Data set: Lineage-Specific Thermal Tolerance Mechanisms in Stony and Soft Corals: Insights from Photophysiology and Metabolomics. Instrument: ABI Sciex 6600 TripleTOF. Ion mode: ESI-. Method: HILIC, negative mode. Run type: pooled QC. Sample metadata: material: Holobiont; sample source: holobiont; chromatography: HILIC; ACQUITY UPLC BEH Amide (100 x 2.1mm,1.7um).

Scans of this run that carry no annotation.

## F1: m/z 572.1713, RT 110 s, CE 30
276.2049,100
258.0618,70
112.0397,70
275.1991,60
61.9871,17
545.3181,16
254.1028,13
253.0901,13
283.2524,4
382.2795,4
339.1336,4
236.0905,3
383.2006,3
161.0431,2
293.0856,2
65.9980,2
59.0170,2
138.0666,2
492.3100,1
182.0452,1

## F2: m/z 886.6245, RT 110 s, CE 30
782.6106,100
886.6169,31
103.0030,28
75.0085,5
708.5152,2
810.6618,1
782.5391,1
751.5218,1
751.5526,1
602.5487,1
859.4810,1
824.6055,1

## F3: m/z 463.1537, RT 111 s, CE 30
148.0068,100
149.0091,33
274.0922,27
138.0579,24
242.0697,13
227.1999,12
199.0583,10
120.0086,7
166.0472,7
242.0633,7
70.0299,6
196.0346,4
152.0305,4
182.0445,3
406.2792,3
170.0788,3
124.0448,3
141.0215,3
231.0784,3
127.9946,3
109.0285,2
155.0784,2
198.0764,2
171.0701,1
155.0671,1

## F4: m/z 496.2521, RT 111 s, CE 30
307.1942,100
463.3001,26
211.1677,22
289.1785,18
156.0665,15
240.0311,14
169.0826,8

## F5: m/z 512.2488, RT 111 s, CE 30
323.1797,100
276.2032,89
275.1988,36
324.1122,32
275.2316,26
305.1741,24
351.1214,15
253.0970,13
252.0497,13
129.0573,11
162.0227,10
253.0811,9
226.0820,9
226.0704,7
180.0331,5
234.0745,3
224.0925,3
181.1315,3
154.0508,2
112.0344,2
111.0163,2
59.0150,2

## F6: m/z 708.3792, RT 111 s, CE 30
519.3170,100
492.3117,54
555.2807,28
283.2592,6
156.0656,5
405.2757,2

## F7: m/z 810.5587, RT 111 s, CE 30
750.5444,100
630.5776,90
648.5839,59
783.5259,56
621.3918,55
750.5806,46
753.5544,39
630.6120,30
143.0425,9

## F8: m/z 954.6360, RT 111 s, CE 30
780.5928,100
778.5812,26
954.6343,22
791.5673,9
187.0249,7
780.5462,6
159.0248,4
854.5984,3
778.5571,3
170.9957,1

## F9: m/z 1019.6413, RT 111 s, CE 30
959.5732,100
700.3697,31
397.1388,25
780.5923,24
830.5762,23
301.2163,19
683.3328,15
379.1224,13
657.3253,13
226.0261,12
302.2200,12
657.3565,12
830.5540,10
276.1974,10
830.6328,7
301.2303,6
61.9907,6
380.1328,4
275.1948,3
398.1375,2

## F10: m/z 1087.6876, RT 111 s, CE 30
898.6095,100
898.6349,60
794.6081,22
735.5336,9
779.5928,7
735.5046,6
103.0024,5
736.5382,4
897.5744,3
794.5727,3
780.6080,3
292.0583,3
292.0715,3
736.5154,2

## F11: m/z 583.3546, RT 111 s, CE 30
394.2929,100
364.2836,6
394.2322,4
253.0958,3
142.0532,3
346.2674,3
320.2925,3
179.0441,3
269.1130,3
144.0665,3
143.0568,2
394.1191,2
177.0294,1
61.9882,1
394.3346,1

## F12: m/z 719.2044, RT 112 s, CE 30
498.1104,100
349.1026,68
337.0948,51
244.0823,50
337.1069,35
373.0798,33
530.1406,29
148.0029,21
212.0573,19
213.0132,6

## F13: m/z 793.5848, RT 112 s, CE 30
752.5617,100
793.5959,7
303.2330,6
755.5939,3
749.4904,2
466.3258,1
283.2606,1

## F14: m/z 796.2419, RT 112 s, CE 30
607.1893,100
769.2330,48
752.5626,45
755.5939,36
616.5692,30
679.1958,27
531.1682,26
754.5203,18
754.5624,18
764.5230,12
755.5714,10
793.5470,9
779.5364,9
531.1841,7
752.5497,6
119.0332,6
616.5985,5

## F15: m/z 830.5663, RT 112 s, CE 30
726.5497,100
780.5911,58
103.0031,39
756.5822,24
778.5839,14
61.9890,10
709.5112,10
812.5732,5
710.5158,5
75.0088,5
768.5983,4
753.5872,4
753.5494,3
796.6432,3
784.6115,2
304.2386,2
778.5576,2
683.4772,2
641.5046,2
780.6358,2
796.6076,1
768.5598,1
756.6512,1
755.5477,1
303.2200,1
303.2371,1
301.2220,1

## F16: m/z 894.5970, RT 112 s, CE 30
790.5759,100
820.5861,95
731.4992,55
732.5064,34
775.5524,21
705.4808,17
766.5696,14
776.5582,8
707.5077,8
663.4296,7
830.9771,5
327.2299,5
423.2808,5
103.0036,4
705.5032,4
820.6873,4
732.5388,4
752.5497,3
751.5607,3
830.9297,3
808.6218,3
466.3334,2
835.5374,2
832.6061,2
790.6599,2
732.5509,2
726.5613,2
283.2455,1

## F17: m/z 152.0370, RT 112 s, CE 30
79.9591,100

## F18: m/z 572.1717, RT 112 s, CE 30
112.0399,100
258.0658,58
276.2057,32
381.2584,16
339.1207,10
258.0471,10
65.9995,8
182.0393,8
383.2846,5
395.2575,4
138.0642,3
226.0579,3
383.2727,3
155.0689,2
275.1964,2
147.1211,2
61.9860,2

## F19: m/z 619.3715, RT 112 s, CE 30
592.3614,100
619.3723,75
560.3373,6
542.3220,6
421.2667,4
403.2604,2

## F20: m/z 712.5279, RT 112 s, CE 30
712.5353,100
685.4894,15
532.4748,9
592.3672,6
619.3625,6
550.4838,3
119.0347,2
608.1995,2
179.0555,1
509.4491,1
619.3930,1
532.1849,1
89.0243,1
694.4943,1
608.1644,1
59.0157,1
531.1682,1
271.2261,1
542.3394,1
532.1622,1

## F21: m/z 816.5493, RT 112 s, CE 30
712.5336,100
103.0019,23
784.5422,13
756.5929,11
742.5103,11
766.5357,11
712.5807,10
691.3673,9
685.5004,7
742.5568,6
712.9113,5
756.5413,4
756.5697,4
696.4705,4
619.3745,3
75.0063,3
712.3569,2
782.5327,1
766.5627,1
75.0141,1
532.4695,1

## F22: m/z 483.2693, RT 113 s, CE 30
255.2327,100
483.2668,56
255.2839,11
253.0920,11
152.9964,10
255.2548,8
89.0229,8
227.0380,5
112.0427,4
247.1690,3
161.0468,2
103.0047,2

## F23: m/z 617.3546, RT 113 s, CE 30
590.3509,100
617.3622,64
464.3138,4
540.3111,4
558.3207,4
419.2609,2
590.3959,2
478.3173,1

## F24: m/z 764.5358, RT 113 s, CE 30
764.5411,100
728.5786,14
303.2237,6
754.5562,6
754.5909,6
726.5706,5
726.5238,4
726.5446,4
419.2656,3
690.4969,2
728.5331,2
301.2184,2

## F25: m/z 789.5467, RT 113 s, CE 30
61.9885,100
789.5460,61
726.5623,20
726.5981,2

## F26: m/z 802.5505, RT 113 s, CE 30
752.5611,100
750.5286,6
728.5320,4
750.5621,4
728.5602,4
466.3304,4
303.2409,2
789.5181,2
750.5450,2
742.5740,2
802.5479,1
728.5783,1
726.5414,1
303.2295,1

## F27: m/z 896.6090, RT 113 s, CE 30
792.5894,100
822.6005,96
734.5287,70
896.6121,53
733.5157,51
777.5592,26
777.5894,10
103.0018,10
822.6592,10
707.4822,9
834.5975,9
707.5110,9
433.3188,6
822.5482,5
752.5613,5
654.4805,5
778.5784,4
301.2189,4
315.2246,3
792.6350,3
777.5350,3
654.4248,3
654.4500,3
733.4711,2
331.2584,2
778.5984,2
75.0115,2
302.2177,1

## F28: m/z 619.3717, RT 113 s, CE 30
592.3628,100
619.3746,73
542.3240,6
560.3338,6
421.2719,4

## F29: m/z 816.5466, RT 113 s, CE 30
712.5303,100
103.0038,31
742.5521,6
742.5154,5
766.5499,5
756.5898,5
75.0095,4
754.5953,3
756.5684,2
712.6323,2
532.4662,2
754.5259,1
710.2611,1

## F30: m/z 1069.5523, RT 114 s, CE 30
1069.5647,100
794.6120,1
898.6116,1
735.5562,1
736.4911,1
736.5558,1

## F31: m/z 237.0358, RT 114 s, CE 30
157.0717,100
65.9982,97
59.0149,92
40.0205,76
89.0255,75
112.0389,28

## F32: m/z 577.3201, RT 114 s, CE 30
462.3029,100
550.3222,52
550.2966,37
263.1004,17
227.0769,16
253.0956,13
339.0663,12
393.2343,8
263.1141,7
226.0768,6
180.0311,6
283.2512,4

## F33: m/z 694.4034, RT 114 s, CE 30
505.3417,100
478.3231,50
667.5316,18
423.2775,6
255.2310,3

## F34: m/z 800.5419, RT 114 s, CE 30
750.5458,100
726.5302,22
726.5548,15
800.5453,8
301.2188,7
773.5175,6
750.5989,5
726.5074,4
753.5592,3
738.5427,2
726.6354,2
750.6256,2
277.2198,2
449.3284,1

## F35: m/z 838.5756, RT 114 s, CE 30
764.5268,100
838.5807,30
778.5718,18
752.5641,16
301.2231,7
781.5942,5
752.5261,5
778.5273,4
712.5437,4
649.4636,4
764.4662,3
480.3124,2
255.2261,2
750.5679,2
301.2096,2
775.5485,1

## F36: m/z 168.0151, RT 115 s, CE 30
95.9371,100
82.9625,35

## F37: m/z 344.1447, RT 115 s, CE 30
228.0781,100
128.0698,60
138.0560,54
175.0237,23
155.0659,13
201.0688,13
229.0966,10
156.0600,10
112.9900,7
143.0005,6
89.0209,6
84.0795,6
156.0481,5
182.0723,4
173.0340,4
140.0291,3
65.9969,2
182.0467,2
161.0449,2
57.0354,1

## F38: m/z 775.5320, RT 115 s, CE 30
61.9880,100
775.5349,57
715.5511,47
715.5706,28
535.5043,18
608.1848,8
577.2432,4

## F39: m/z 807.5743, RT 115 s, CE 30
807.5775,100
750.5607,48
417.2350,47
755.5726,40
766.5397,31
757.5842,31
755.5967,26
618.3565,24
766.5643,20
750.5278,13
766.5135,9
755.5387,9
61.9880,8
722.5143,4
703.4758,4

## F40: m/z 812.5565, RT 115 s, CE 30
812.5608,100
785.5480,13
752.5595,5
738.5054,2
753.5072,1
735.5135,1
614.4594,1

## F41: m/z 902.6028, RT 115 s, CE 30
739.5143,100
798.5916,99
902.5991,48
812.5526,45
740.5221,41
783.5798,17
327.2281,17
740.4976,17
341.2472,15
255.2342,12
783.5454,12
784.5876,11
812.5269,10
752.5698,8
812.5854,8
283.2416,8
326.2366,7
764.5128,7
103.0012,7
764.5563,6
474.3324,6
75.0119,5
72.9951,5
798.5587,4
739.6071,4
713.5021,4
188.0473,4
812.6207,3

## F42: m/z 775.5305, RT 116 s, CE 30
715.5581,100
61.9879,88
535.4847,2

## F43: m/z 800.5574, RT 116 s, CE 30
726.5458,100
750.5488,83
800.5639,12
725.5065,4
466.3192,3
277.2106,3
740.5331,3
773.5467,3
715.5659,2
750.6215,1
715.5020,1

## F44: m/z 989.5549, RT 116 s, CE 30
673.3494,100
800.5362,47
768.5551,28
929.5478,28
397.1281,25
929.5118,22
655.3201,21
415.1458,21
653.3010,12
273.1852,10
301.2107,10
673.3075,10
989.5612,9
750.5619,8
673.3920,7
655.3506,7
653.3378,7
275.1990,7
379.1288,6
929.4868,6
681.3448,5
247.1798,4
699.3614,2
681.3869,2
89.0208,2

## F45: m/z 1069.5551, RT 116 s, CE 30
1069.5653,100

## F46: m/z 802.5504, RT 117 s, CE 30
752.5609,100
728.5601,45
750.5505,9
303.2273,4
727.5352,4
279.2281,2
784.5558,2
750.5229,2
784.5294,1
466.3416,1
740.5739,1
728.6453,1

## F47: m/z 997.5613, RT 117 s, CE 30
997.5591,100
157.0119,2
752.5433,2
728.5806,2
728.5999,2
61.9893,1
683.3683,1
752.5748,1

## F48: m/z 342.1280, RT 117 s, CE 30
126.0564,100
109.0775,25
153.0677,9
177.0022,3

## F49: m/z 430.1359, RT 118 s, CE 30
97.0274,100
112.0411,39
133.0064,32
125.0280,31
59.0156,28
61.9914,22
364.2835,18
89.0261,17

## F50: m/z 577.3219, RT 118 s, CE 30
462.2959,100
550.3169,89
462.3145,39
339.0751,24
390.1709,9
532.3039,8
531.2166,8
478.2877,8
393.2412,7
299.0313,6
321.0700,4
299.0422,4
532.2861,3
99.0100,2
87.0060,1

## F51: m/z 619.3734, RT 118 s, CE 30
592.3638,100
619.3745,73
560.3344,6
542.3252,6
421.2736,5
